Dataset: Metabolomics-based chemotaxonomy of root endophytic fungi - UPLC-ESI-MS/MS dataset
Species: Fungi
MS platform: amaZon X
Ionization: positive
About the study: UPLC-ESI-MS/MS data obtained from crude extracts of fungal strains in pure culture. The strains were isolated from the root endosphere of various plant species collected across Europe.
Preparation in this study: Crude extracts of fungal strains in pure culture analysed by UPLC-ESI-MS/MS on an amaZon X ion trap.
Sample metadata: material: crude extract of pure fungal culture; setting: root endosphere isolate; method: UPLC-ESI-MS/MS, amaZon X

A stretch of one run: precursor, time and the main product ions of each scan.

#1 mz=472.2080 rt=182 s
m_z <- c(462.336, 446.295, 445.993, 445.206, 444.234, 443.306, 443.008, 428.294, 421.367, 419.397, 417.122, 414.147, 399.087, 396.330, 393.337, 339.165, 338.246, 312.103, 310.043, 308.963, 284.898, 281.916, 268.059, 261.943, 254.080, 240.080, 233.985, 225.935)
rel <- c(179, 278, 204, 564, 999, 132, 151, 167, 140, 155, 166, 119, 160, 136, 150, 210, 118, 300, 735, 120, 128, 133, 184, 257, 143, 180, 415, 125)

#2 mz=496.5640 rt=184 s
m_z <- c(486.814, 479.841, 478.967, 478.166, 477.859, 477.083, 470.163, 468.018, 467.258, 466.997, 460.024, 456.086, 452.351, 450.938, 450.402, 449.992, 437.921, 435.524, 435.037, 433.085, 421.057, 336.152, 335.095, 334.341, 334.093, 332.044, 251.954, 234.011)
rel <- c(127, 139, 169, 114, 119, 114, 393, 131, 133, 148, 131, 106, 168, 167, 98, 107, 95, 104, 197, 93, 160, 432, 477, 142, 999, 237, 124, 102)

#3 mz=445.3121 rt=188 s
m_z <- c(429.135, 428.075, 427.197, 426.742, 418.033, 416.990, 416.133, 415.845, 413.209, 401.083, 400.859, 399.918, 398.952, 398.043, 388.090, 368.678, 356.012, 354.944, 319.213, 318.969, 311.022, 310.115, 289.053, 283.897, 282.004, 263.984, 261.930, 172.115)
rel <- c(350, 589, 999, 214, 326, 232, 190, 245, 184, 267, 322, 216, 196, 347, 248, 271, 180, 168, 346, 177, 175, 241, 196, 256, 401, 255, 468, 185)

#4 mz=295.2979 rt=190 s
m_z <- c(293.366, 279.834, 279.081, 277.982, 277.043, 276.087, 270.710, 267.227, 266.935, 266.741, 265.992, 253.928, 253.159, 252.896, 250.959, 249.878, 248.025, 247.834, 239.078, 234.898, 226.087, 223.142, 220.939, 214.246, 211.084, 193.068, 180.056, 127.078)
rel <- c(825, 365, 494, 618, 507, 551, 376, 580, 485, 565, 402, 397, 667, 513, 476, 481, 999, 467, 687, 394, 422, 721, 586, 438, 384, 592, 430, 378)

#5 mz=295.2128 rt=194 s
m_z <- c(279.189, 278.168, 277.897, 277.191, 275.983, 272.835, 271.866, 266.917, 265.940, 259.038, 252.928, 250.111, 248.743, 239.176, 238.897, 219.928, 217.108, 211.202, 209.955, 191.897, 183.055, 181.052, 179.084, 177.147, 174.959, 109.140, 105.022, 101.022)
rel <- c(619, 602, 332, 944, 999, 247, 210, 393, 589, 403, 317, 653, 272, 526, 462, 407, 540, 257, 363, 189, 262, 185, 261, 203, 360, 291, 320, 328)

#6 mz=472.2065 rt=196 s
m_z <- c(456.156, 454.072, 453.008, 449.000, 447.449, 446.146, 445.178, 444.153, 443.772, 443.161, 427.977, 427.015, 426.159, 425.151, 424.857, 422.303, 396.995, 344.129, 338.130, 312.141, 311.100, 310.066, 309.119, 281.958, 261.934, 233.998, 189.022, 186.188)
rel <- c(281, 413, 330, 144, 198, 251, 778, 772, 179, 296, 325, 354, 388, 187, 187, 173, 161, 152, 272, 182, 261, 999, 278, 267, 667, 477, 152, 165)

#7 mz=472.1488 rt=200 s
m_z <- c(461.026, 455.075, 453.848, 453.062, 452.325, 446.333, 445.310, 445.144, 444.768, 444.257, 434.190, 427.200, 426.159, 425.919, 425.123, 411.963, 406.814, 397.066, 396.047, 382.160, 340.161, 338.113, 310.101, 281.977, 268.042, 261.880, 233.984, 133.161)
rel <- c(206, 368, 258, 262, 295, 290, 271, 799, 245, 999, 195, 299, 512, 213, 346, 306, 287, 255, 204, 368, 190, 356, 916, 369, 206, 237, 513, 225)

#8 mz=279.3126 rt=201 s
m_z <- c(262.209, 261.116, 260.937, 260.077, 253.022, 243.198, 240.087, 239.742, 235.881, 234.955, 234.007, 231.970, 224.967, 224.058, 223.085, 219.972, 219.069, 215.979, 205.928, 204.887, 196.147, 180.017, 165.165, 164.997, 163.147, 131.022, 123.152, 121.115)
rel <- c(256, 677, 348, 269, 462, 331, 456, 377, 366, 829, 309, 984, 473, 819, 451, 465, 999, 385, 358, 287, 303, 500, 464, 398, 370, 275, 309, 300)

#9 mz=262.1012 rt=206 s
m_z <- c(246.884, 245.056, 242.956, 241.976, 239.022, 234.972, 233.982, 231.954, 222.839, 221.906, 217.932, 216.946, 207.993, 203.929, 203.053, 198.897, 194.037, 189.903, 187.927, 185.159, 176.883, 175.996, 172.876, 159.000, 157.960, 141.891, 136.088, 129.995)
rel <- c(110, 225, 104, 90, 103, 488, 902, 80, 106, 242, 999, 81, 145, 948, 74, 96, 156, 458, 121, 91, 76, 522, 92, 123, 824, 121, 186, 177)

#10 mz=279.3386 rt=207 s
m_z <- c(276.772, 264.711, 264.008, 263.295, 262.014, 261.083, 260.835, 260.284, 260.084, 256.911, 255.772, 253.021, 243.865, 243.070, 238.147, 235.835, 234.911, 234.065, 220.944, 220.084, 219.080, 209.178, 204.772, 179.050, 160.053, 152.146, 149.062, 130.960)
rel <- c(145, 155, 647, 252, 822, 255, 324, 147, 361, 273, 191, 150, 268, 358, 256, 426, 416, 248, 331, 287, 999, 162, 238, 159, 406, 129, 256, 182)

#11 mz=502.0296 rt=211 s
m_z <- c(487.947, 486.974, 486.045, 485.012, 483.963, 482.845, 482.398, 474.246, 473.177, 472.321, 471.989, 470.166, 469.900, 468.989, 466.010, 459.045, 456.979, 454.959, 453.904, 450.968, 447.936, 445.164, 440.961, 439.923, 438.970, 437.957, 338.152, 234.024)
rel <- c(135, 713, 112, 238, 999, 45, 45, 33, 85, 51, 34, 38, 77, 439, 111, 97, 110, 43, 38, 74, 71, 37, 60, 35, 78, 37, 107, 47)

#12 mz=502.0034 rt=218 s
m_z <- c(486.929, 486.094, 485.183, 484.939, 482.236, 475.938, 475.081, 474.355, 473.238, 472.988, 472.179, 456.990, 455.899, 454.852, 443.151, 441.147, 439.063, 399.196, 392.010, 372.011, 361.334, 360.116, 339.079, 338.187, 331.022, 312.075, 292.035, 234.005)
rel <- c(205, 170, 397, 271, 175, 160, 265, 230, 380, 277, 999, 341, 144, 187, 254, 228, 178, 191, 161, 211, 188, 146, 327, 643, 147, 155, 419, 145)

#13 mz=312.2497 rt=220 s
m_z <- c(296.099, 295.176, 294.100, 293.174, 284.022, 283.069, 281.126, 279.084, 274.993, 271.929, 270.991, 266.878, 240.887, 239.044, 213.192, 212.929, 188.952, 188.052, 178.026, 177.045, 176.084, 175.088, 170.209, 145.958, 145.020, 135.069, 121.117, 117.140)
rel <- c(70, 60, 31, 83, 25, 96, 60, 29, 39, 29, 35, 22, 28, 28, 24, 24, 37, 680, 133, 999, 34, 50, 22, 94, 772, 38, 58, 118)

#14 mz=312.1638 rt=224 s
m_z <- c(295.083, 294.108, 293.036, 286.178, 284.891, 283.918, 283.187, 282.979, 281.974, 275.940, 271.982, 270.303, 268.168, 265.949, 250.960, 249.970, 240.141, 239.102, 221.014, 194.993, 188.109, 187.967, 177.066, 176.116, 172.097, 163.022, 146.103, 145.098)
rel <- c(217, 335, 124, 100, 129, 150, 120, 218, 125, 155, 167, 100, 162, 205, 116, 138, 149, 115, 186, 183, 157, 999, 595, 112, 115, 197, 125, 989)

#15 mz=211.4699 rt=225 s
m_z <- c(200.053, 193.924, 192.798, 191.990, 187.052, 183.108, 178.934, 168.173, 155.084, 138.146, 137.022, 128.147)
rel <- c(351, 25, 175, 154, 183, 999, 173, 25, 115, 155, 82, 190)

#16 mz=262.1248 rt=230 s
m_z <- c(257.052, 243.883, 243.152, 242.076, 237.098, 234.956, 233.951, 227.147, 221.955, 218.949, 217.920, 216.116, 203.902, 203.072, 193.920, 189.921, 187.926, 186.109, 178.015, 177.009, 175.971, 171.921, 170.068, 158.970, 157.939, 135.982, 135.022, 129.950)
rel <- c(74, 120, 138, 63, 108, 351, 999, 126, 64, 63, 758, 88, 850, 64, 161, 385, 229, 107, 110, 210, 400, 137, 71, 59, 783, 159, 65, 67)

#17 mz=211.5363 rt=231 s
m_z <- c(196.081, 195.116, 194.243, 194.052, 193.138, 191.897, 191.156, 187.022, 183.027, 182.021, 181.147, 151.039, 138.057, 133.990)
rel <- c(38, 343, 203, 70, 153, 386, 264, 481, 999, 292, 149, 125, 168, 178)

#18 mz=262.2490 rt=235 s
m_z <- c(244.122, 243.100, 240.303, 234.930, 233.948, 233.068, 232.896, 231.872, 221.900, 218.914, 217.923, 217.182, 204.905, 203.907, 203.111, 192.967, 191.858, 191.018, 189.936, 187.970, 177.949, 176.948, 175.945, 175.091, 173.998, 158.966, 157.956, 130.153)
rel <- c(71, 74, 51, 350, 999, 78, 71, 66, 252, 62, 735, 57, 108, 818, 61, 63, 88, 76, 362, 128, 96, 63, 220, 59, 87, 75, 718, 60)

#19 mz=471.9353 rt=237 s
m_z <- c(455.987, 455.199, 454.980, 454.123, 452.355, 449.793, 448.377, 445.020, 444.132, 443.131, 442.174, 428.177, 427.119, 425.895, 424.832, 417.180, 408.028, 399.059, 394.108, 378.931, 310.118, 281.916, 280.971, 279.754, 279.011, 262.092, 234.973, 233.972)
rel <- c(331, 227, 327, 239, 226, 186, 171, 683, 999, 297, 641, 197, 203, 396, 189, 169, 480, 263, 216, 192, 792, 335, 172, 195, 325, 208, 272, 232)

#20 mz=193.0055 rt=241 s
m_z <- c(173.168, 164.071, 163.051, 147.051, 141.958, 131.106, 123.144)
rel <- c(43, 999, 429, 580, 255, 910, 432)

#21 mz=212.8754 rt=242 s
m_z <- c(195.116, 193.087, 186.930, 183.960, 183.187, 183.012, 179.116, 169.939, 162.927, 139.177)
rel <- c(342, 111, 562, 252, 165, 250, 243, 999, 163, 130)

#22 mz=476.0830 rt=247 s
m_z <- c(465.961, 460.866, 460.291, 459.209, 458.046, 457.147, 451.387, 449.011, 446.168, 445.038, 443.808, 440.104, 439.366, 437.991, 432.121, 431.085, 430.039, 429.055, 415.650, 415.170, 414.012, 401.684, 399.237, 375.985, 363.084, 300.344, 264.241, 259.034)
rel <- c(131, 84, 173, 999, 370, 268, 82, 95, 63, 70, 84, 138, 66, 94, 101, 142, 195, 73, 89, 148, 509, 84, 63, 66, 72, 73, 71, 66)

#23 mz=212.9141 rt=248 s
m_z <- c(199.022, 194.897, 193.834, 193.236, 182.990, 167.084, 144.090, 141.084, 138.983, 114.116)
rel <- c(307, 596, 514, 999, 305, 237, 498, 395, 141, 772)

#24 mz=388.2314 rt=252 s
m_z <- c(371.198, 370.072, 361.088, 360.069, 358.196, 357.004, 356.013, 352.149, 343.940, 341.931, 339.023, 337.998, 330.651, 316.946, 314.839, 309.988, 294.147, 285.112, 281.854, 273.897, 261.922, 195.029, 194.116, 179.084, 160.959, 153.103, 152.053, 134.109)
rel <- c(352, 343, 240, 999, 119, 118, 720, 97, 144, 103, 205, 732, 100, 110, 180, 237, 101, 100, 108, 98, 101, 119, 801, 113, 98, 290, 271, 129)

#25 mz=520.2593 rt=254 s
m_z <- c(505.161, 504.477, 504.172, 503.839, 503.194, 502.222, 502.023, 501.086, 497.767, 494.066, 475.853, 475.087, 474.737, 474.039, 473.174, 466.291, 457.064, 445.177, 397.057, 341.827, 330.928, 330.062, 328.908, 310.041, 300.066, 275.984, 274.985, 220.909)
rel <- c(74, 39, 206, 66, 999, 45, 66, 151, 66, 35, 47, 44, 41, 57, 58, 46, 41, 49, 49, 35, 43, 46, 39, 44, 38, 44, 55, 35)

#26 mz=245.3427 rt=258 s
m_z <- c(228.164, 227.244, 226.927, 226.146, 220.773, 218.104, 217.118, 216.146, 209.147, 203.084, 199.991, 199.179, 198.178, 190.022, 187.240, 180.989, 178.178, 144.020, 141.178, 121.053)
rel <- c(204, 93, 88, 57, 83, 62, 999, 65, 66, 126, 55, 87, 56, 42, 28, 26, 58, 22, 94, 50)

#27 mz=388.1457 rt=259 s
m_z <- c(378.336, 372.191, 371.160, 370.111, 369.064, 368.150, 366.932, 360.073, 358.972, 356.012, 355.146, 346.054, 344.078, 328.977, 326.303, 312.990, 303.054, 299.051, 297.057, 292.129, 274.025, 269.140, 233.900, 219.005, 200.053, 194.041, 186.991, 162.957)
rel <- c(276, 486, 622, 562, 999, 308, 282, 438, 276, 558, 467, 406, 301, 283, 291, 689, 296, 295, 309, 282, 404, 301, 369, 494, 362, 436, 289, 378)

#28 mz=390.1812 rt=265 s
m_z <- c(376.063, 375.054, 372.110, 370.188, 363.950, 363.110, 362.086, 361.134, 360.045, 349.056, 348.109, 347.094, 346.087, 345.105, 344.081, 334.204, 320.027, 307.096, 300.025, 292.064, 264.023, 240.999, 239.990, 222.056, 166.021)
rel <- c(53, 275, 75, 25, 20, 236, 999, 56, 37, 29, 220, 987, 51, 42, 24, 28, 20, 24, 22, 115, 21, 24, 87, 39, 27)

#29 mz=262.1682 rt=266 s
m_z <- c(245.138, 243.015, 241.866, 240.295, 240.001, 236.266, 235.012, 233.937, 232.970, 231.950, 222.162, 218.945, 217.884, 216.887, 216.254, 216.023, 208.877, 206.010, 203.913, 189.934, 185.928, 177.057, 175.920, 175.018, 173.872, 158.950, 157.930, 142.071)
rel <- c(157, 188, 100, 141, 389, 130, 362, 999, 206, 120, 171, 386, 980, 102, 86, 234, 99, 172, 822, 272, 82, 173, 602, 124, 129, 86, 802, 117)

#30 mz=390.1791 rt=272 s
m_z <- c(374.956, 374.137, 373.145, 372.137, 371.060, 363.051, 362.104, 358.317, 348.085, 347.053, 346.100, 345.143, 343.965, 338.899, 336.662, 335.176, 330.104, 329.172, 318.147, 317.104, 316.113, 299.070, 292.019, 273.960, 260.230, 240.837, 179.001, 149.037)
rel <- c(378, 291, 601, 858, 480, 229, 999, 236, 490, 574, 150, 171, 332, 166, 185, 187, 222, 164, 145, 148, 337, 175, 175, 233, 204, 160, 256, 581)

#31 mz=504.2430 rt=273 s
m_z <- c(488.126, 487.352, 487.180, 486.282, 485.987, 480.435, 476.150, 475.803, 470.143, 469.148, 461.186, 460.207, 459.197, 458.030, 457.802, 454.836, 445.021, 429.861, 380.742, 371.110, 341.132, 336.161, 335.235, 309.035, 249.027, 220.916, 205.065, 191.093)
rel <- c(550, 238, 999, 104, 104, 88, 128, 112, 88, 113, 87, 224, 736, 73, 107, 83, 93, 82, 71, 85, 170, 75, 95, 87, 87, 79, 99, 78)

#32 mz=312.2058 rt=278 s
m_z <- c(297.046, 295.047, 294.038, 283.078, 282.068, 269.071, 268.111, 263.059, 254.110, 237.060, 235.013, 218.045, 192.090, 188.079, 187.044, 178.055, 177.061, 176.111, 175.030, 162.027, 146.077, 145.068, 143.075, 138.119, 137.108, 121.084, 117.152, 115.058)
rel <- c(91, 81, 70, 56, 127, 63, 315, 56, 146, 63, 69, 368, 88, 430, 52, 74, 843, 130, 73, 165, 105, 999, 124, 63, 78, 70, 161, 81)

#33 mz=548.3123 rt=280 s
m_z <- c(533.066, 532.183, 531.820, 531.194, 530.137, 529.122, 513.619, 513.164, 504.198, 503.197, 502.042, 501.416, 501.040, 488.110, 487.182, 486.011, 443.082, 442.055, 425.209, 353.179, 349.971, 311.148, 309.031, 265.089, 249.110, 205.198, 205.061, 177.096)
rel <- c(54, 212, 88, 999, 93, 94, 44, 72, 223, 668, 65, 40, 68, 76, 65, 46, 40, 41, 40, 48, 43, 57, 46, 58, 88, 39, 85, 40)

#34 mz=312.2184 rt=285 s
m_z <- c(295.772, 295.155, 294.031, 293.159, 292.043, 283.969, 281.075, 275.254, 268.108, 267.069, 265.053, 262.900, 254.006, 239.005, 223.022, 218.012, 207.209, 203.991, 195.047, 194.022, 188.026, 187.125, 177.085, 172.162, 146.025, 145.140, 143.032, 117.040)
rel <- c(200, 196, 376, 277, 180, 213, 152, 227, 418, 124, 999, 177, 151, 139, 124, 506, 141, 141, 311, 164, 380, 195, 529, 160, 252, 663, 128, 259)

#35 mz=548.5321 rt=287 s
m_z <- c(532.078, 531.456, 531.121, 530.779, 530.086, 529.598, 529.138, 519.001, 518.026, 514.452, 508.450, 505.227, 504.079, 503.226, 488.034, 487.096, 476.014, 474.193, 473.241, 461.109, 459.293, 432.051, 397.714, 311.056, 296.919, 240.928, 221.020, 180.903)
rel <- c(574, 159, 999, 452, 339, 110, 413, 353, 138, 158, 133, 217, 121, 705, 199, 288, 210, 164, 480, 109, 119, 144, 122, 167, 137, 138, 164, 131)

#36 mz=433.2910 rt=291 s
m_z <- c(421.209, 417.114, 416.224, 415.124, 414.107, 405.243, 405.051, 404.032, 402.373, 400.184, 398.045, 397.117, 342.992, 261.090, 252.094, 251.087, 247.926, 242.856, 224.113, 223.119, 213.886, 202.881, 196.175, 195.147, 184.926, 172.067, 166.936, 149.975)
rel <- c(30, 55, 166, 431, 81, 31, 39, 132, 39, 29, 29, 127, 78, 39, 69, 627, 84, 54, 87, 999, 74, 196, 68, 355, 114, 61, 41, 36)

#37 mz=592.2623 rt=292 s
m_z <- c(582.305, 576.267, 575.952, 575.225, 574.870, 573.946, 573.275, 572.942, 563.008, 560.967, 555.851, 548.164, 547.245, 545.873, 544.759, 531.095, 505.947, 502.927, 481.981, 462.109, 434.916, 431.953, 430.020, 424.215, 406.125, 329.959, 267.065, 249.061)
rel <- c(116, 111, 176, 999, 465, 377, 118, 340, 93, 106, 114, 200, 327, 82, 88, 92, 194, 187, 81, 90, 90, 124, 206, 119, 84, 89, 100, 109)

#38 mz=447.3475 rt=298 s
m_z <- c(430.142, 429.143, 411.197, 266.134, 265.110, 238.159, 237.120, 210.100, 209.154, 181.183)
rel <- c(33, 178, 53, 72, 279, 137, 999, 35, 303, 52)

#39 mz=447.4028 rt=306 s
m_z <- c(430.113, 429.143, 428.154, 411.175, 283.111, 265.944, 265.109, 238.148, 237.104, 210.164, 209.164, 181.109)
rel <- c(39, 149, 51, 33, 23, 29, 202, 113, 999, 31, 270, 52)

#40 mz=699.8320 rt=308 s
m_z <- c(690.678, 689.508, 683.238, 683.075, 682.816, 682.176, 681.681, 681.209, 681.018, 680.407, 680.143, 667.211, 665.996, 665.017, 663.106, 653.977, 653.063, 652.549, 646.755, 645.772, 642.095, 639.177, 631.584, 630.365, 580.523, 571.741, 481.991, 413.334)
rel <- c(347, 366, 332, 600, 421, 795, 316, 451, 674, 322, 633, 437, 310, 304, 294, 479, 999, 484, 354, 295, 559, 429, 338, 455, 390, 336, 305, 321)

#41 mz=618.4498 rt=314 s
m_z <- c(602.145, 601.007, 600.160, 598.972, 589.038, 582.042, 575.212, 559.220, 558.323, 547.214, 503.273, 489.086, 488.084, 482.082, 481.121, 468.054, 459.121, 455.206, 358.085, 357.150, 325.113, 298.081, 292.988, 265.149, 249.022, 221.102, 205.127, 177.096)
rel <- c(109, 210, 304, 250, 104, 129, 680, 208, 128, 999, 110, 92, 462, 319, 885, 102, 147, 205, 108, 213, 244, 92, 145, 208, 174, 132, 475, 115)

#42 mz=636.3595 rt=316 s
m_z <- c(633.657, 627.338, 625.941, 620.207, 619.190, 618.141, 617.153, 616.902, 615.000, 605.198, 600.275, 591.202, 589.773, 583.709, 574.105, 552.990, 525.024, 523.001, 515.883, 502.038, 496.057, 481.283, 476.244, 467.366, 418.053, 360.966, 338.146, 297.110)
rel <- c(153, 196, 259, 276, 999, 872, 416, 256, 142, 477, 144, 340, 240, 150, 165, 172, 176, 267, 249, 170, 150, 273, 168, 144, 134, 142, 143, 134)

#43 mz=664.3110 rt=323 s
m_z <- c(662.271, 648.186, 647.202, 645.185, 644.477, 639.161, 634.671, 629.185, 627.856, 620.120, 619.124, 617.773, 611.837, 608.299, 607.323, 593.359, 591.287, 587.319, 552.178, 551.304, 547.197, 505.090, 496.186, 495.288, 363.397, 355.029, 309.149, 205.108)
rel <- c(175, 182, 281, 155, 90, 129, 107, 95, 97, 205, 459, 163, 93, 464, 999, 146, 561, 98, 351, 542, 195, 107, 169, 201, 95, 94, 137, 225)

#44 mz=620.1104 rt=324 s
m_z <- c(604.005, 603.127, 602.140, 601.877, 601.186, 600.903, 597.377, 593.659, 575.027, 559.739, 559.109, 558.033, 548.202, 490.155, 489.136, 488.163, 483.041, 482.150, 481.122, 462.159, 458.096, 441.211, 440.109, 358.156, 316.077, 311.051, 298.134, 238.118)
rel <- c(186, 133, 334, 312, 208, 246, 103, 136, 145, 130, 99, 110, 95, 183, 610, 214, 130, 999, 534, 157, 161, 134, 136, 93, 110, 101, 92, 139)

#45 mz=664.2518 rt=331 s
m_z <- c(662.297, 653.806, 653.210, 651.771, 649.616, 648.026, 647.452, 647.148, 646.166, 645.649, 645.233, 645.010, 639.453, 635.618, 633.960, 619.986, 619.260, 609.409, 608.294, 607.302, 600.883, 552.211, 551.283, 549.229, 516.429, 508.006, 495.148, 459.525)
rel <- c(129, 104, 72, 68, 66, 79, 141, 179, 342, 87, 87, 71, 89, 64, 87, 76, 74, 84, 452, 999, 81, 211, 601, 68, 81, 82, 136, 67)

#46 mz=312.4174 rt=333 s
m_z <- c(296.121, 295.139, 294.365, 294.174, 293.096, 283.981, 278.959, 277.235, 274.052, 272.042, 268.012, 265.147, 261.178, 255.742, 255.181, 253.990, 251.053, 242.928, 227.991, 219.090, 213.077, 210.022, 195.212, 188.103, 177.056, 163.163, 144.986, 136.008)
rel <- c(400, 573, 220, 382, 993, 540, 270, 291, 428, 374, 412, 999, 559, 749, 313, 297, 274, 291, 257, 394, 277, 334, 219, 774, 933, 552, 344, 387)

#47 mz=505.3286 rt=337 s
m_z <- c(489.165, 488.851, 488.318, 488.054, 487.120, 486.064, 478.129, 473.580, 462.038, 460.996, 460.018, 443.216, 420.002, 380.029, 379.010, 378.033, 362.070, 360.028, 353.100, 352.079, 350.966, 325.089, 320.008, 319.063, 317.987, 301.121, 299.917, 209.974)
rel <- c(71, 31, 45, 96, 157, 89, 62, 38, 83, 100, 100, 32, 69, 405, 170, 999, 47, 54, 42, 37, 33, 61, 42, 49, 196, 31, 37, 34)

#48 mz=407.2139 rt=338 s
m_z <- c(400.441, 399.705, 398.959, 391.071, 390.236, 389.232, 388.357, 388.090, 387.176, 380.022, 374.058, 371.077, 365.653, 361.909, 361.121, 359.716, 346.148, 325.182, 313.834, 307.007, 289.893, 276.139, 263.086, 251.134, 250.099, 233.081, 232.092, 175.994)
rel <- c(49, 60, 46, 108, 256, 241, 51, 108, 54, 150, 50, 94, 41, 123, 112, 42, 58, 50, 60, 43, 64, 63, 44, 183, 999, 90, 333, 70)

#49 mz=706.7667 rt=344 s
m_z <- c(706.774, 696.712, 690.037, 689.476, 688.294, 661.546, 659.555, 659.085, 603.897, 590.430, 571.772, 569.709, 562.337, 561.277, 560.332, 535.146, 484.307, 415.084, 409.147, 400.238, 399.320, 398.991, 398.290, 396.147, 380.351)
rel <- c(73, 54, 55, 86, 41, 34, 28, 46, 33, 35, 31, 26, 208, 778, 999, 31, 59, 54, 32, 123, 371, 33, 550, 27, 43)

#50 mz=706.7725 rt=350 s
m_z <- c(688.121, 687.189, 683.813, 683.061, 681.990, 677.116, 675.713, 673.305, 658.805, 653.710, 647.960, 646.994, 645.210, 608.334, 576.710, 562.265, 561.368, 560.292, 507.960, 443.147, 409.061, 400.298, 399.300, 398.279, 397.147, 380.348, 327.241, 318.241)
rel <- c(135, 372, 107, 139, 119, 94, 105, 178, 111, 139, 107, 92, 141, 92, 144, 213, 959, 999, 102, 92, 98, 121, 397, 872, 94, 135, 101, 127)

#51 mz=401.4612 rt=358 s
m_z <- c(392.132, 385.741, 384.165, 383.218, 382.258, 381.936, 372.329, 369.170, 366.137, 365.172, 356.058, 355.152, 353.117, 347.204, 341.164, 337.153, 308.216, 302.972, 289.159, 283.132, 255.023, 248.990, 243.224, 231.170, 214.110, 213.176, 210.991, 185.071)
rel <- c(138, 72, 381, 999, 126, 265, 64, 87, 68, 425, 93, 172, 129, 102, 65, 91, 91, 63, 69, 77, 80, 117, 64, 64, 68, 75, 70, 89)
